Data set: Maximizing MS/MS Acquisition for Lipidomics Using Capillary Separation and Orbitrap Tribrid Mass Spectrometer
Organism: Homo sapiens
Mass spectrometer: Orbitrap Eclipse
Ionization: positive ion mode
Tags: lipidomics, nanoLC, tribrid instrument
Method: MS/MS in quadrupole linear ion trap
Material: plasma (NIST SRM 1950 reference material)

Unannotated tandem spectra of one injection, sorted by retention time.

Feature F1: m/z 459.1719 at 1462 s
(72.9960 20.3);
(95.0441 11.5);
(119.1591 13.8);
(149.0210 50.4);
(158.9830 100.0);
(167.1371 31.6);
(168.0850 11.1);
(221.0261 17.1);
(221.8250 9.9);
(222.1360 17.5);
(225.1390 48.3);
(225.9630 34.3);
(238.9260 17.8);
(239.2300 11.0);
(240.1650 40.1);
(298.9890 39.9);
(299.8840 33.5);
(383.4131 85.3)

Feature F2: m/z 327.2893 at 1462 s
(56.9791 16.0);
(67.0510 6.3);
(71.0840 6.1);
(85.0220 5.8);
(95.0861 15.3);
(99.0380 100.0);
(104.9830 5.0);
(109.1071 6.0);
(127.0680 6.0);
(152.0161 8.6);
(153.0750 37.8);
(171.0501 7.0);
(175.0350 12.6);
(214.9090 7.6);
(229.0230 10.4);
(232.9530 52.4);
(251.0180 22.9);
(309.3480 6.0)

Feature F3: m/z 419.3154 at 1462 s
(56.9561 50.6);
(58.0250 15.8);
(66.9360 15.9);
(70.9931 94.5);
(71.9490 31.2);
(83.0370 42.8);
(85.1020 38.2);
(86.0950 32.1);
(89.0210 16.3);
(96.9260 16.8);
(125.0631 18.4);
(148.9950 51.8);
(150.0500 18.5);
(151.0421 57.0);
(171.1170 95.2);
(172.1390 100.0);
(365.1040 32.8);
(403.4771 17.7)

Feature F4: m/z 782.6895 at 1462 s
(86.0440 8.4);
(88.9020 100.0);
(91.8780 5.1);
(98.0950 30.2);
(102.0840 3.9);
(104.9490 8.2);
(105.9370 10.1);
(107.0160 13.4);
(127.0010 21.1);
(128.0820 23.0);
(183.0790 74.9);
(185.8580 5.7);
(313.2801 10.9);
(478.3840 20.7);
(496.3740 38.4);
(526.3710 17.0);
(544.3490 3.7);
(599.5560 4.8)

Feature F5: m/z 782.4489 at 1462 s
(86.9370 100.0);
(94.9670 7.1);
(95.9490 17.4);
(97.9730 17.0);
(104.8460 14.2);
(119.9000 7.8);
(126.9230 21.1);
(127.8930 36.4);
(185.9520 33.3);
(313.1010 4.9);
(314.3240 8.3);
(478.3630 15.3);
(479.3580 18.0);
(496.4100 27.4);
(497.4000 36.5);
(526.4280 10.0);
(527.3500 19.7);
(600.5840 10.6)

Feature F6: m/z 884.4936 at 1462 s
(86.1031 54.9);
(125.0270 8.2);
(163.0360 6.5);
(181.0010 11.8);
(184.0831 31.6);
(219.0661 9.0);
(242.0291 81.0);
(259.9800 24.7);
(272.0670 8.6);
(285.9690 44.3);
(292.9420 7.2);
(313.2410 11.0);
(363.1780 8.1);
(419.2110 21.8);
(478.2910 99.9);
(526.3090 100.0);
(527.0320 6.3);
(722.6611 8.2)

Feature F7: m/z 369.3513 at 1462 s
(54.9681 7.4);
(57.0290 19.8);
(71.0870 24.8);
(72.9581 20.0);
(90.9700 33.8);
(95.0890 7.4);
(101.0431 44.4);
(111.0171 64.8);
(129.0730 100.0);
(147.0491 68.0);
(148.0661 15.0);
(149.1110 18.6);
(162.0760 11.7);
(166.9171 8.6);
(284.9771 47.2);
(299.0580 8.0);
(301.0251 11.9);
(355.0790 15.4)

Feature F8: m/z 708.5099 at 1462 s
(86.1181 7.4);
(95.0270 1.9);
(102.1391 35.1);
(184.0830 100.0);
(185.1710 43.8);
(186.0410 43.6);
(187.1470 10.8);
(188.0500 5.8);
(188.9400 2.2);
(224.9430 1.9);
(226.9780 2.2);
(264.2010 1.9);
(284.2610 2.3);
(588.3561 1.6);
(637.4590 1.5);
(648.9551 1.9);
(655.1990 1.6);
(655.5580 2.4)

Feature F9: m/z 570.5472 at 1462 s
(69.0640 43.2);
(71.0210 33.0);
(72.0210 21.6);
(81.0270 40.8);
(83.0850 25.8);
(85.0950 26.3);
(95.0940 65.9);
(96.1210 32.8);
(97.0361 24.2);
(109.1020 53.6);
(110.1300 21.2);
(133.1161 24.7);
(184.1350 52.5);
(225.2610 32.2);
(226.1300 23.9);
(273.2130 32.2);
(459.3061 100.0);
(515.4020 92.8)

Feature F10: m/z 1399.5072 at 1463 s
(462.7270 28.8);
(490.6711 24.4);
(532.8561 12.3);
(563.5941 13.6);
(576.1380 14.9);
(589.7090 17.3);
(590.0920 16.6);
(590.7810 16.7);
(604.8050 13.3);
(616.9640 79.2);
(617.9431 43.7);
(618.5610 17.4);
(621.9760 15.9);
(634.9161 14.9);
(648.9141 64.2);
(650.0020 71.4);
(675.9510 94.7);
(676.9180 100.0)

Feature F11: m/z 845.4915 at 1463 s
(162.9440 11.4);
(184.1440 100.0);
(264.2910 32.8);
(266.1190 13.1);
(283.1510 4.7);
(313.1990 5.8);
(351.0400 6.4);
(368.9860 6.8);
(449.2821 5.6);
(478.2290 10.5);
(490.3151 9.6);
(660.2740 4.2);
(662.3620 4.7);
(663.4730 83.2);
(726.8540 5.4);
(767.6190 4.5);
(787.5830 21.7);
(828.5620 5.4)

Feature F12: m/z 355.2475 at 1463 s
(56.9980 21.1);
(67.0161 3.9);
(68.9911 3.8);
(71.0220 3.9);
(73.0721 60.3);
(85.0550 5.7);
(91.0581 56.7);
(95.0280 8.2);
(97.0811 3.7);
(109.0561 4.0);
(111.0260 3.5);
(123.1030 3.6);
(149.0160 3.8);
(164.9800 3.7);
(249.1450 19.5);
(267.0020 7.1);
(269.1460 17.0);
(284.9810 100.0)

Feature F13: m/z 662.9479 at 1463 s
(358.9690 15.0);
(414.7350 59.1);
(429.4191 22.3);
(429.8470 19.2);
(456.5160 21.4);
(456.8641 25.0);
(457.8750 15.0);
(471.0030 15.7);
(471.7941 59.7);
(472.2510 19.5);
(498.9270 78.8);
(499.3180 14.4);
(513.8530 100.0);
(514.1800 21.2);
(540.7750 56.7);
(541.1130 31.9);
(622.6620 35.5);
(623.0790 41.7)

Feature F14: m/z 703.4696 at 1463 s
(125.1270 2.1);
(184.0970 100.0);
(184.9500 44.5);
(186.0200 18.3)

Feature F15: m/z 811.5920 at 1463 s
(86.0790 7.5);
(87.0830 2.4);
(125.1040 2.8);
(184.1151 100.0);
(185.0300 36.1);
(186.0611 23.9);
(187.0580 2.8);
(478.3640 1.2);
(526.3571 1.6)

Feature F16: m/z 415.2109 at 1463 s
(72.9721 11.5);
(91.0711 11.5);
(119.0201 100.0);
(133.0070 1.2);
(135.1171 2.6);
(151.0670 2.5);
(345.0150 25.7);
(359.2600 1.7)

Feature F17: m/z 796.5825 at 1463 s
(104.0960 1.0);
(125.0960 1.6);
(184.0500 100.0);
(184.9711 10.7);
(198.1030 17.8);
(198.9980 3.2)

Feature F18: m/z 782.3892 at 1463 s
(87.0910 64.6);
(87.8900 66.6);
(88.9170 100.0);
(91.9240 3.6);
(104.8950 6.0);
(106.0210 7.9);
(106.9930 12.2);
(120.1230 4.1);
(125.8450 34.4);
(126.9940 17.5);
(128.0650 19.2);
(185.8830 6.4);
(313.3210 12.7);
(478.3491 20.9);
(496.3481 40.6);
(526.3840 16.9);
(544.3461 3.6);
(599.5640 8.6)

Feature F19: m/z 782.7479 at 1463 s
(86.9260 99.6);
(88.0110 100.0);
(89.8810 33.8);
(105.0900 30.8);
(106.0670 20.0);
(106.9960 38.0);
(119.9330 11.5);
(124.9790 22.1);
(128.0930 50.6);
(185.9080 58.5);
(313.1950 15.1);
(478.3680 26.4);
(479.3680 31.8);
(496.3870 43.0);
(497.4110 55.9);
(526.3760 16.4);
(527.3590 29.7);
(600.5070 19.9)

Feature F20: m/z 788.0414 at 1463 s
(81.0771 7.7);
(85.9980 10.5);
(95.1200 5.8);
(103.9591 7.7);
(183.9760 100.0);
(184.9420 22.1);
(186.0961 56.7);
(186.8910 6.0);
(188.0410 5.3);
(202.1410 5.9);
(267.0201 12.0);
(292.3231 11.0);
(309.8441 6.5);
(310.3610 46.9);
(329.2710 8.7);
(346.0401 7.3);
(400.1801 4.7);
(541.0950 8.8)

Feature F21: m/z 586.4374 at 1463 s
(397.3421 2.2);
(418.2820 11.5);
(425.3231 2.4);
(473.7891 1.6);
(474.3300 100.0);
(475.0940 2.6);
(529.8021 1.3);
(530.4170 60.3)

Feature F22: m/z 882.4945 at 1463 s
(102.0911 30.0);
(164.1860 20.1);
(184.2141 100.0);
(185.0131 47.2);
(267.8810 25.8);
(268.3380 30.7);
(284.1971 38.5);
(299.2610 26.0);
(321.2251 19.6);
(359.2220 22.5);
(387.1340 56.0);
(426.0430 28.1);
(485.2000 28.9);
(490.1280 30.0);
(506.2350 37.4);
(679.8690 19.4);
(709.4110 24.7);
(882.5070 51.7)

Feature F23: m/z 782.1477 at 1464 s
(86.3081 9.9);
(87.2840 2.2);
(104.2791 1.3);
(125.1701 3.9);
(184.1650 100.0);
(184.9730 38.8);
(185.9570 14.3)

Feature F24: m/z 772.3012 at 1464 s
(86.0691 16.6);
(97.0220 4.0);
(146.8890 11.6);
(166.9280 4.6);
(184.1060 100.0);
(185.0490 14.2);
(186.0270 4.2);
(225.0660 6.5);
(239.0341 5.5);
(268.2460 5.6);
(478.4160 4.4);
(489.9810 12.1);
(521.3430 6.5);
(522.4680 5.4);
(523.2750 14.5);
(526.2661 6.8);
(527.3900 4.2);
(648.5010 26.2)

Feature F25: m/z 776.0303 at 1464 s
(183.9630 41.5);
(239.1240 19.3);
(384.7331 28.9);
(426.8971 100.0);
(468.8391 73.5);
(472.6651 24.1);
(483.7931 38.4);
(510.8630 42.7);
(511.3220 82.0);
(514.5300 30.2);
(514.9371 22.7);
(515.8290 35.1);
(542.9500 66.9);
(552.9420 22.8);
(564.0560 22.0);
(591.8840 23.5);
(593.0580 19.1);
(715.9880 36.3)

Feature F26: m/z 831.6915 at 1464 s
(71.0020 1.6);
(81.0650 2.1);
(86.0820 19.4);
(87.0770 2.3);
(125.0290 1.6);
(146.9290 34.1);
(147.8600 1.7);
(183.9881 40.2);
(340.3300 1.7);
(489.2200 2.0);
(515.3160 1.7);
(516.3340 1.6);
(626.5700 16.4);
(647.4771 12.1);
(648.5790 100.0);
(649.0361 2.3);
(649.3390 2.7);
(772.4910 22.5)

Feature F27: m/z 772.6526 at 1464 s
(86.1030 7.1);
(146.9360 20.4);
(184.0611 100.0);
(185.0920 15.6);
(185.9730 9.3);
(294.1970 5.6);
(295.0101 5.4);
(314.2950 43.1);
(508.8680 4.8);
(525.3180 6.8);
(527.3871 7.5);
(627.5890 3.8);
(631.3571 4.8);
(647.5940 9.3);
(649.5400 28.3);
(696.7490 3.9);
(756.0790 9.5);
(756.5300 12.3)

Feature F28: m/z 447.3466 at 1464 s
(56.9150 45.4);
(71.0180 41.7);
(73.9510 13.8);
(91.0971 22.7);
(98.9680 14.9);
(149.0161 100.0);
(150.0150 77.5);
(151.0720 14.7);
(165.0570 12.8);
(167.0251 31.0);
(181.9270 13.7);
(199.2210 19.7);
(211.2361 16.4);
(344.0530 18.2);
(360.1670 27.6);
(361.0350 16.6);
(361.7740 21.2);
(362.1670 21.9)

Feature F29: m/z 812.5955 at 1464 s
(86.0940 8.9);
(87.0571 2.7);
(124.9560 3.4);
(184.0860 100.0);
(185.0630 44.4);
(186.0560 42.0);
(187.0650 9.1);
(187.9040 1.3);
(214.1060 1.6);
(526.3091 2.5)

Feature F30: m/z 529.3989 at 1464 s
(59.9450 1.5);
(71.0170 1.3);
(86.0640 4.9);
(87.0160 1.2);
(102.0350 9.6);
(103.1050 3.7);
(104.0981 66.2);
(124.9320 1.3);
(184.1190 100.0);
(258.0670 1.1);
(346.3550 2.4);
(388.1660 1.2);
(417.2341 1.4);
(473.1530 1.8);
(473.5410 1.7);
(511.4370 18.1);
(511.8770 2.7)
